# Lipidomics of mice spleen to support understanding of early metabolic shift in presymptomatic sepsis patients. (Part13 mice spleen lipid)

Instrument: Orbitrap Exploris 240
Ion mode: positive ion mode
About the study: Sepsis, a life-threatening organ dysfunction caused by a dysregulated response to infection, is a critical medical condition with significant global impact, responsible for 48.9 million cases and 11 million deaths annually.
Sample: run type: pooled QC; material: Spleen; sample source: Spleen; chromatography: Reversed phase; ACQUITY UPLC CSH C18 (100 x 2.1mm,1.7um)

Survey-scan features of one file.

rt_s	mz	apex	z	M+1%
429	355.070	1.8e5	-	-
429	766.574	6.2e5	1	49
429	775.291	4.5e5	-	-
429	816.506	4.1e5	1	41
429	802.323	3.0e5	-	-
429	669.177	2.6e5	1	46
429	733.643	2.2e5	-	-
430	765.192	2.5e5	1	76
431	667.176	5.5e5	-	-
431	785.286	2.3e5	-	-
431	771.272	1.9e5	-	-
431	772.292	1.9e6	1	74
431	300.145	4.3e5	-	-
431	732.467	4.2e5	1	53
431	668.178	3.9e5	-	-
431	790.248	3.9e5	1	66
431	776.291	2.7e5	-	-
431	604.370	2.5e5	-	-
431	609.326	2.4e5	1	64
431	838.200	1.9e5	-	-
431	587.343	1.8e5	-	-
432	800.323	5.8e5	1	71
432	786.312	4.1e5	1	78
432	299.062	1.9e5	-	-
433	738.507	6.0e5	1	51
433	892.538	1.9e5	-	-
433	454.462	5.1e5	1	39
433	427.252	3.1e5	-	-
433	796.584	2.2e5	-	-
433	344.228	2.1e5	-	-
433	496.421	1.8e5	-	-
433	1009.468	1.8e5	-	-
434	760.199	8.6e5	1	76
434	884.613	4.5e5	1	50
434	818.604	4.2e5	1	61
434	931.529	3.9e5	-	-
434	1210.811	2.5e5	-	-
434	837.198	1.8e5	-	-
435	925.514	1.4e6	1	46
435	960.651	3.7e5	-	-
437	768.546	6.4e5	-	-
437	854.044	3.8e5	-	-
438	742.576	9.1e5	1	49
438	855.660	7.4e5	-	-
438	932.621	7.0e5	-	-
438	411.263	5.7e5	-	-
438	227.451	4.9e5	-	-
438	866.525	1.6e6	1	62
438	762.530	1.6e6	1	42
438	801.545	1.5e6	2	133
438	1218.327	7.4e5	2	128
438	729.589	7.4e5	-	-
438	941.544	4.8e5	-	-
438	765.480	4.8e5	-	-
439	203.086	1.9e6	-	-
439	1184.840	1.2e6	2	92
439	872.539	1.0e6	1	43
439	770.511	8.5e5	1	55
439	841.623	7.6e5	-	-
439	889.525	5.6e5	-	-
439	812.539	5.2e5	-	-
439	1257.312	5.0e5	-	-
439	1192.325	4.9e5	2	180
439	862.508	4.8e5	-	-
439	934.513	4.6e5	-	-
440	805.051	1.6e6	-	-
440	786.504	1.2e6	1	60
440	410.762	1.1e6	-	-
440	930.608	1.1e6	1	63
440	793.557	1.1e6	-	-
440	779.545	4.8e5	-	-
440	792.520	4.7e5	-	-
440	938.533	5.5e5	-	-
440	836.035	4.2e5	-	-
441	837.611	5.9e5	-	-
441	840.624	5.3e5	-	-
442	823.536	6.4e5	-	-
442	884.615	3.6e5	-	-
443	704.521	2.7e5	-	-
443	526.431	2.5e5	-	-
443	297.083	2.2e5	-	-
444	722.513	9.3e5	1	50
444	770.598	3.4e5	-	-
445	236.168	2.5e5	-	-
446	304.300	2.4e5	-	-
446	288.922	1.7e5	-	-
446	587.442	3.5e5	-	-
446	282.905	2.2e5	-	-
448	659.528	1.0e6	1	43
448	680.480	7.0e5	1	49
448	586.439	8.0e5	-	-
448	866.640	3.0e5	-	-
448	607.391	2.1e5	-	-
449	788.232	4.2e5	-	-
449	652.450	2.9e5	1	45
449	631.496	2.8e5	-	-
449	239.149	2.1e5	-	-
449	344.228	1.8e5	-	-
450	883.261	1.0e6	1	66
450	577.519	6.2e5	1	56
